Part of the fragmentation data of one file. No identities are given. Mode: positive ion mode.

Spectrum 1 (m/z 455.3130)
mz <- c(90.978, 121.063, 158.963, 167.135, 210.918, 308.800, 309.166, 315.153, 318.786, 318.972, 319.051, 321.788, 329.168, 353.823, 363.801, 365.787, 391.285, 455.314)
intensity <- c(2, 7, 8, 6, 1, 2, 3, 11, 6, 3, 1, 8, 1, 2, 2, 4, 3, 100)

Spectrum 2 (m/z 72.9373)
mz <- c(41.039, 42.034, 43.017, 43.034, 44.050, 45.033, 55.935, 56.049, 57.058, 64.128, 70.063, 72.937)
intensity <- c(5, 15, 20, 8, 10, 81, 71, 8, 14, 3, 6, 100)

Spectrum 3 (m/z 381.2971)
mz <- c(81.070, 90.976, 109.100, 121.949, 125.019, 146.911, 146.979, 235.904, 237.043, 239.111, 251.158, 253.101, 275.797, 297.070, 312.910, 348.979, 381.295)
intensity <- c(28, 15, 5, 8, 21, 27, 2, 1, 2, 9, 11, 22, 6, 15, 27, 6, 100)

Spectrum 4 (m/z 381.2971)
mz <- c(75.072, 90.977, 91.011, 111.115, 151.034, 171.078, 223.979, 264.121, 290.833, 313.209, 321.202, 321.236, 381.297)
intensity <- c(3, 20, 1, 16, 5, 11, 7, 11, 3, 5, 11, 5, 100)

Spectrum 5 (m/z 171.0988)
mz <- c(43.054, 52.937, 86.944, 86.963, 93.976, 94.016, 94.975, 95.954, 96.937, 96.955, 97.937)
intensity <- c(14, 16, 34, 5, 100, 4, 86, 8, 94, 20, 90)

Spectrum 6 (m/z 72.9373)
mz <- c(41.038, 45.034, 55.934, 57.058, 58.022, 72.937)
intensity <- c(9, 59, 65, 4, 6, 100)

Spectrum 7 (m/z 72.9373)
mz <- c(41.040, 43.019, 44.999, 45.034, 55.935, 72.937)
intensity <- c(24, 15, 11, 100, 72, 70)

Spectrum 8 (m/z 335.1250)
mz <- c(43.053, 86.020, 88.938, 90.976, 91.053, 165.087, 219.172, 221.912, 246.876, 246.944, 279.058, 303.158, 317.135, 317.208, 335.125)
intensity <- c(12, 4, 2, 5, 17, 10, 13, 5, 20, 1, 6, 1, 4, 3, 100)

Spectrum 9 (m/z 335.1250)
mz <- c(90.973, 91.057, 91.095, 139.035, 193.122, 228.911, 241.040, 267.101, 271.059, 288.826, 289.177, 317.204, 335.123)
intensity <- c(3, 25, 1, 18, 14, 12, 5, 2, 6, 3, 17, 2, 100)

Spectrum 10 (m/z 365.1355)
mz <- c(57.033, 69.069, 139.147, 158.964, 168.862, 203.054, 203.108, 203.143, 262.210, 275.023, 297.107, 319.198, 333.244, 365.135)
intensity <- c(12, 4, 2, 8, 8, 20, 1, 7, 11, 2, 5, 7, 1, 100)

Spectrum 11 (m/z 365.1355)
mz <- c(86.096, 90.063, 111.117, 150.006, 150.999, 229.908, 231.077, 239.215, 240.228, 274.805, 329.216, 333.186, 365.134)
intensity <- c(7, 23, 8, 4, 16, 9, 14, 4, 15, 2, 4, 6, 100)

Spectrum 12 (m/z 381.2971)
mz <- c(90.979, 122.053, 158.960, 158.991, 177.012, 313.282, 333.046, 350.216, 381.294)
intensity <- c(11, 12, 5, 7, 11, 3, 10, 9, 100)

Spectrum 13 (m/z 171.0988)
mz <- c(43.019, 43.055, 52.946, 53.039, 55.055, 57.068, 72.060, 88.978, 96.936, 97.935, 108.967, 114.937, 118.063, 128.159)
intensity <- c(27, 85, 35, 97, 66, 49, 28, 100, 64, 55, 80, 30, 93, 32)

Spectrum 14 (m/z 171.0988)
mz <- c(45.034, 70.951, 93.969, 94.976, 96.057, 96.937, 97.941, 98.960, 125.890)
intensity <- c(42, 42, 100, 14, 15, 58, 18, 52, 15)

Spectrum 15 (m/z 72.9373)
mz <- c(41.039, 43.018, 43.035, 44.013, 45.034, 55.055, 55.934, 72.937)
intensity <- c(28, 7, 10, 10, 87, 6, 40, 100)

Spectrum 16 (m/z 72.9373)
mz <- c(41.038, 43.017, 44.049, 45.034, 45.052, 46.065, 55.934, 58.041, 72.937)
intensity <- c(7, 4, 11, 48, 15, 2, 53, 4, 100)

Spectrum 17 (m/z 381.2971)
mz <- c(64.975, 73.038, 80.947, 101.058, 115.957, 151.145, 178.953, 180.950, 187.093, 239.877, 268.933, 287.116, 312.921, 313.191, 319.762, 350.093, 363.197, 381.295)
intensity <- c(23, 61, 48, 34, 39, 53, 37, 25, 43, 29, 49, 29, 44, 31, 51, 29, 29, 100)

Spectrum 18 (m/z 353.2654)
mz <- c(71.085, 90.976, 141.120, 158.960, 216.888, 223.125, 253.883, 277.978, 293.165, 320.812, 351.238, 353.262)
intensity <- c(19, 58, 4, 26, 20, 13, 11, 16, 63, 22, 14, 100)

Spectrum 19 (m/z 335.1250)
mz <- c(90.974, 169.157, 189.023, 205.111, 208.933, 219.068, 219.141, 243.209, 256.904, 260.268, 261.762, 266.980, 277.802, 279.059, 289.131, 307.059, 317.249, 335.124)
intensity <- c(9, 4, 12, 7, 9, 19, 11, 11, 5, 3, 11, 3, 2, 15, 6, 11, 19, 100)

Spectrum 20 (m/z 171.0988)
mz <- c(52.946, 53.948, 53.972, 54.945, 84.927, 93.974, 96.936, 97.937, 126.092, 128.944, 142.077)
intensity <- c(23, 83, 5, 5, 10, 5, 100, 77, 6, 6, 8)

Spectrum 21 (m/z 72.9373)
mz <- c(41.038, 44.049, 45.033, 54.958, 55.934, 55.957, 72.937)
intensity <- c(20, 7, 36, 3, 54, 2, 100)

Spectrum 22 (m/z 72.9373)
mz <- c(41.039, 41.203, 41.212, 42.034, 43.019, 44.049, 45.033, 45.202, 55.935, 56.783, 72.937)
intensity <- c(15, 2, 2, 16, 9, 5, 30, 2, 27, 2, 100)

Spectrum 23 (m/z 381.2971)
mz <- c(74.095, 90.976, 179.103, 184.883, 184.916, 269.247, 338.368, 348.025, 381.295)
intensity <- c(20, 8, 16, 14, 1, 6, 4, 8, 100)

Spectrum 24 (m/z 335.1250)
mz <- c(46.066, 57.069, 62.984, 71.086, 167.109, 208.097, 216.132, 219.138, 291.845, 303.135, 335.125)
intensity <- c(19, 31, 3, 8, 16, 13, 6, 4, 8, 15, 100)

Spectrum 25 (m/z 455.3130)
mz <- c(64.979, 88.107, 100.111, 118.968, 130.938, 171.002, 202.863, 293.833, 307.259, 315.153, 319.046, 319.786, 320.976, 329.173, 330.173, 386.974, 409.789, 455.313)
intensity <- c(12, 1, 4, 4, 1, 11, 9, 2, 2, 3, 2, 7, 10, 9, 2, 4, 3, 100)

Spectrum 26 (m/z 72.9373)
mz <- c(41.039, 42.034, 43.019, 44.050, 44.990, 45.034, 46.064, 55.934, 56.050, 56.233, 57.033, 72.937)
intensity <- c(17, 35, 14, 60, 5, 87, 7, 100, 20, 4, 4, 92)

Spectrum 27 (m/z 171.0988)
mz <- c(45.031, 57.933, 93.974, 94.013, 96.936, 97.938, 109.896, 128.943, 140.914)
intensity <- c(51, 9, 87, 6, 69, 100, 77, 83, 65)

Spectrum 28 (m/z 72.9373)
mz <- c(41.038, 43.019, 44.049, 45.034, 55.935, 55.959, 56.049, 72.937)
intensity <- c(26, 28, 21, 57, 100, 4, 11, 86)

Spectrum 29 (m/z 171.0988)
mz <- c(52.945, 55.055, 83.083, 83.110, 84.957, 94.972, 95.972, 96.920, 97.058, 97.938, 98.947, 120.053, 120.078, 143.083)
intensity <- c(7, 100, 37, 4, 30, 39, 11, 21, 3, 55, 56, 45, 5, 22)

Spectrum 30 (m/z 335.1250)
mz <- c(168.865, 198.975, 275.005, 275.080, 277.140, 283.116, 289.780, 303.997, 335.127)
intensity <- c(29, 12, 28, 2, 13, 6, 10, 7, 100)

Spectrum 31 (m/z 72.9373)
mz <- c(41.040, 42.034, 43.018, 44.050, 45.034, 55.935, 71.073, 72.937)
intensity <- c(47, 10, 26, 41, 98, 100, 11, 87)

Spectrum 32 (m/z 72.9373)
mz <- c(41.038, 42.035, 43.018, 44.051, 45.034, 45.053, 55.934, 57.033, 72.937)
intensity <- c(13, 15, 20, 34, 100, 25, 37, 4, 61)

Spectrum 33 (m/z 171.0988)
mz <- c(52.948, 85.091, 86.117, 93.975, 96.935, 97.938, 98.936, 127.054, 127.071, 138.965, 143.905)
intensity <- c(45, 6, 5, 6, 100, 72, 46, 24, 45, 70, 22)

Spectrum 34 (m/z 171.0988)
mz <- c(43.054, 52.948, 52.962, 57.935, 79.956, 93.974, 94.026, 94.975, 97.937, 126.969, 136.057, 136.976, 137.019)
intensity <- c(7, 37, 6, 42, 33, 100, 3, 21, 44, 26, 46, 86, 4)

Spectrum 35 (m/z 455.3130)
mz <- c(90.977, 100.113, 153.129, 267.971, 277.950, 298.991, 315.152, 319.791, 329.151, 337.173, 364.791, 365.788, 381.783, 387.956, 455.313)
intensity <- c(11, 2, 4, 1, 1, 2, 6, 1, 5, 1, 1, 1, 2, 1, 100)

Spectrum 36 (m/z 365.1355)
mz <- c(64.976, 71.082, 73.064, 90.974, 126.050, 166.120, 184.887, 209.895, 243.096, 244.094, 273.849, 292.134, 293.122, 307.273, 319.095, 319.114, 333.230, 365.134)
intensity <- c(9, 7, 2, 7, 18, 4, 8, 3, 10, 18, 5, 9, 4, 3, 6, 1, 5, 100)

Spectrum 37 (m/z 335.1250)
mz <- c(45.031, 46.064, 90.977, 141.070, 185.090, 198.930, 198.981, 200.797, 208.100, 273.215, 279.056, 279.099, 289.861, 304.216, 317.265, 335.124)
intensity <- c(4, 13, 15, 7, 3, 30, 2, 3, 23, 5, 16, 1, 1, 10, 13, 100)

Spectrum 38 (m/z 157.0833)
mz <- c(45.034, 51.942, 52.949, 53.039, 55.055, 57.071, 67.933, 83.930, 92.964, 92.984, 94.944, 94.966, 96.935, 97.062, 111.115)
intensity <- c(20, 12, 100, 16, 14, 14, 17, 20, 22, 3, 10, 26, 33, 6, 12)

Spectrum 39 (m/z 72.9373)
mz <- c(41.038, 43.018, 43.035, 43.484, 43.559, 44.013, 44.050, 45.034, 45.052, 45.760, 55.935, 62.380, 72.937)
intensity <- c(15, 28, 4, 3, 4, 4, 80, 67, 27, 5, 77, 7, 100)

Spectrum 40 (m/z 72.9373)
mz <- c(41.039, 42.034, 43.017, 43.054, 43.085, 44.051, 45.034, 45.406, 46.065, 55.934, 58.042, 72.937)
intensity <- c(42, 4, 11, 6, 3, 36, 100, 3, 21, 64, 11, 71)

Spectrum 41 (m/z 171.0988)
mz <- c(69.006, 94.972, 96.926, 97.937, 98.965)
intensity <- c(62, 100, 62, 35, 11)

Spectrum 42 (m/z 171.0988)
mz <- c(45.033, 45.061, 52.947, 53.948, 53.972, 70.942, 72.938, 72.973, 73.035, 94.976, 96.937, 97.935, 97.964, 98.934, 140.981, 143.048)
intensity <- c(77, 3, 16, 65, 4, 42, 100, 5, 33, 54, 74, 48, 4, 13, 9, 32)

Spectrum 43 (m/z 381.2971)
mz <- c(179.103, 209.074, 304.324, 335.260, 335.292, 335.330, 349.162, 349.219, 381.296)
intensity <- c(17, 14, 2, 6, 15, 1, 25, 1, 100)

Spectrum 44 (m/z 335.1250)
mz <- c(91.056, 226.895, 228.800, 228.903, 235.093, 237.104, 247.168, 289.009, 303.233, 317.203, 335.125)
intensity <- c(6, 23, 11, 20, 1, 8, 21, 8, 6, 23, 100)

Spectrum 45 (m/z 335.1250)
mz <- c(71.086, 89.057, 95.084, 137.090, 144.994, 162.988, 179.065, 209.019, 223.094, 228.910, 228.950, 229.030, 229.066, 258.817, 289.211, 303.231, 333.327, 335.122)
intensity <- c(21, 13, 6, 5, 9, 27, 12, 2, 6, 38, 3, 28, 3, 26, 12, 39, 3, 100)

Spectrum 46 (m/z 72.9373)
mz <- c(41.039, 42.034, 43.055, 44.049, 45.034, 45.052, 45.223, 46.064, 55.935, 72.937)
intensity <- c(22, 10, 4, 26, 79, 23, 3, 13, 67, 100)

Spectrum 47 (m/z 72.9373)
mz <- c(41.039, 43.018, 44.013, 45.034, 55.053, 55.935, 57.057, 72.937)
intensity <- c(33, 17, 19, 86, 10, 40, 10, 100)

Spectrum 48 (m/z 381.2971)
mz <- c(73.038, 121.049, 123.079, 123.112, 135.007, 169.037, 324.808, 381.300)
intensity <- c(49, 44, 49, 4, 9, 24, 49, 100)

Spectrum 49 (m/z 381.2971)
mz <- c(46.064, 56.057, 57.031, 64.976, 73.037, 90.972, 113.056, 118.970, 118.997, 164.916, 219.212, 223.091, 253.108, 253.170, 257.820, 283.294, 319.222, 350.273)
intensity <- c(66, 26, 19, 100, 31, 30, 79, 68, 4, 27, 17, 27, 92, 7, 63, 72, 70, 26)

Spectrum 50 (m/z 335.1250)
mz <- c(40.962, 89.060, 154.986, 162.907, 201.052, 215.126, 217.120, 231.090, 277.111, 279.058, 288.083, 289.168, 303.226, 317.209, 317.253, 335.123)
intensity <- c(31, 40, 30, 15, 5, 28, 16, 2, 7, 4, 20, 7, 26, 32, 3, 100)

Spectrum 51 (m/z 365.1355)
mz <- c(47.067, 69.071, 100.110, 154.054, 155.100, 159.897, 185.040, 203.049, 204.020, 243.097, 246.797, 263.796, 274.787, 275.793, 297.294, 319.049, 322.349, 365.137)
intensity <- c(5, 15, 4, 15, 5, 6, 19, 8, 5, 16, 12, 5, 3, 5, 8, 17, 5, 100)

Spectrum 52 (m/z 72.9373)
mz <- c(41.039, 42.034, 43.018, 44.014, 44.050, 45.034, 55.934, 72.937)
intensity <- c(12, 13, 35, 21, 47, 70, 38, 100)

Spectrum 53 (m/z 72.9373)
mz <- c(41.040, 43.018, 44.014, 44.025, 44.049, 45.034, 55.934, 56.171, 70.427, 72.937)
intensity <- c(2, 13, 6, 7, 20, 43, 62, 6, 3, 100)

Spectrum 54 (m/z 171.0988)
mz <- c(69.069, 71.048, 93.973, 97.936, 98.959, 99.095, 123.947, 154.066, 154.096)
intensity <- c(27, 37, 100, 85, 8, 27, 43, 52, 6)

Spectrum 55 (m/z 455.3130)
mz <- c(64.978, 146.976, 163.949, 188.037, 218.144, 273.796, 315.156, 320.134, 320.949, 353.819, 379.782, 409.770, 410.790, 422.810, 423.178, 455.312)
intensity <- c(6, 9, 1, 7, 7, 4, 13, 1, 1, 4, 3, 1, 1, 1, 9, 100)

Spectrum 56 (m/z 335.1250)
mz <- c(64.976, 85.065, 90.979, 91.036, 91.981, 133.999, 138.098, 171.002, 177.054, 190.058, 190.096, 260.012, 260.072, 289.128, 303.222, 335.124)
intensity <- c(12, 5, 9, 2, 10, 17, 15, 7, 4, 6, 1, 17, 1, 6, 6, 100)

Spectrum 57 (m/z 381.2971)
mz <- c(59.048, 85.099, 90.976, 201.165, 238.087, 252.816, 296.081, 333.047, 349.180, 381.294)
intensity <- c(15, 15, 15, 3, 1, 20, 20, 18, 17, 100)

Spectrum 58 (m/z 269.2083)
mz <- c(56.077, 61.040, 64.978, 90.977, 97.101, 137.093, 139.113, 209.113, 237.146, 269.208)
intensity <- c(22, 36, 28, 40, 30, 38, 100, 7, 12, 74)

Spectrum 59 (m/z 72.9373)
mz <- c(41.038, 41.123, 42.034, 43.018, 44.050, 45.034, 45.567, 55.055, 55.935, 72.937)
intensity <- c(13, 5, 11, 12, 23, 56, 4, 14, 76, 100)

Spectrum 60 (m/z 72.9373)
mz <- c(41.039, 43.018, 44.050, 45.034, 45.430, 45.490, 46.065, 55.934, 72.938)
intensity <- c(13, 35, 15, 63, 2, 2, 3, 42, 100)

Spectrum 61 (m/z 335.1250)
mz <- c(64.977, 90.976, 121.059, 165.127, 215.128, 228.906, 242.023, 266.163, 280.069, 317.240, 318.212, 318.231, 333.156, 335.121)
intensity <- c(17, 21, 5, 4, 26, 7, 2, 11, 2, 7, 6, 3, 5, 100)

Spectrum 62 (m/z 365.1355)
mz <- c(64.977, 64.993, 96.088, 115.965, 125.096, 134.951, 164.043, 220.925, 220.942, 243.100, 261.140, 296.949, 298.012, 307.263, 315.187, 319.258, 333.242, 365.132)
intensity <- c(10, 2, 10, 11, 8, 2, 6, 13, 16, 14, 17, 8, 6, 8, 3, 12, 14, 100)

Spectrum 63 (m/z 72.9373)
mz <- c(43.017, 44.050, 45.034, 45.052, 55.935, 56.049, 72.937)
intensity <- c(8, 51, 76, 14, 29, 21, 100)

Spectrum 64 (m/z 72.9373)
mz <- c(43.017, 43.029, 44.013, 44.050, 44.997, 45.034, 46.065, 55.934, 56.048, 72.936)
intensity <- c(9, 21, 10, 27, 18, 78, 6, 70, 12, 100)

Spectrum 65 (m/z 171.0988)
mz <- c(61.040, 67.054, 67.071, 68.941, 86.016, 93.965, 94.972, 97.935, 97.964, 98.935, 98.972, 124.953, 153.083)
intensity <- c(61, 50, 11, 14, 31, 10, 40, 93, 7, 100, 5, 37, 11)

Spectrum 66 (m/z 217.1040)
mz <- c(71.928, 80.948, 90.975, 95.047, 98.919, 110.070, 128.892, 129.861, 140.868, 142.915, 145.099, 156.867, 170.093, 217.104)
intensity <- c(7, 21, 14, 6, 7, 7, 13, 4, 9, 20, 25, 97, 13, 100)

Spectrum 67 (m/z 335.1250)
mz <- c(90.973, 182.902, 245.798, 259.029, 289.135, 303.886, 303.942, 335.124)
intensity <- c(6, 9, 5, 12, 11, 12, 1, 100)

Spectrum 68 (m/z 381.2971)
mz <- c(97.100, 97.121, 119.006, 121.061, 250.946, 265.267, 334.175, 335.184, 336.320, 336.375, 363.139, 381.295)
intensity <- c(21, 1, 4, 15, 14, 10, 8, 8, 44, 3, 11, 100)

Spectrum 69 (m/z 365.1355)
mz <- c(74.092, 90.976, 113.095, 126.047, 158.961, 160.966, 185.038, 203.049, 207.023, 229.806, 247.814, 257.897, 267.113, 275.814, 288.853, 296.064, 319.187, 365.135)
intensity <- c(5, 39, 8, 34, 24, 15, 13, 6, 31, 8, 11, 12, 19, 7, 30, 11, 8, 100)

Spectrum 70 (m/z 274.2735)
mz <- c(43.055, 51.941, 71.086, 76.998, 88.077, 96.936, 106.087, 166.865, 168.868, 169.852, 172.860, 210.884, 216.941, 231.250, 242.097, 256.135, 256.260, 274.273)
intensity <- c(3, 10, 2, 12, 5, 8, 12, 2, 11, 5, 10, 4, 3, 6, 1, 3, 18, 100)

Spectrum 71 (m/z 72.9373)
mz <- c(41.039, 42.033, 42.999, 43.019, 43.053, 44.050, 44.997, 45.033, 45.340, 55.935, 56.048, 57.059, 58.041, 72.937)
intensity <- c(9, 12, 5, 8, 4, 68, 13, 70, 5, 65, 4, 8, 10, 100)

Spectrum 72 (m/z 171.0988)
mz <- c(53.939, 53.967, 68.059, 79.949, 83.930, 93.975, 97.938, 98.058)
intensity <- c(100, 4, 69, 35, 31, 18, 55, 40)

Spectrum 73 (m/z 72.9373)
mz <- c(41.039, 42.033, 43.018, 43.037, 44.050, 45.034, 55.934, 72.937)
intensity <- c(7, 4, 44, 9, 35, 56, 12, 100)

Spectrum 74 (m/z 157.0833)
mz <- c(51.938, 52.947, 55.054, 58.074, 80.981, 92.968, 94.941, 95.047, 96.935, 157.081)
intensity <- c(3, 100, 19, 33, 5, 14, 22, 19, 28, 15)

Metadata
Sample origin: Homo sapiens
MS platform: 6545 Q-TOF LC/MS
Project: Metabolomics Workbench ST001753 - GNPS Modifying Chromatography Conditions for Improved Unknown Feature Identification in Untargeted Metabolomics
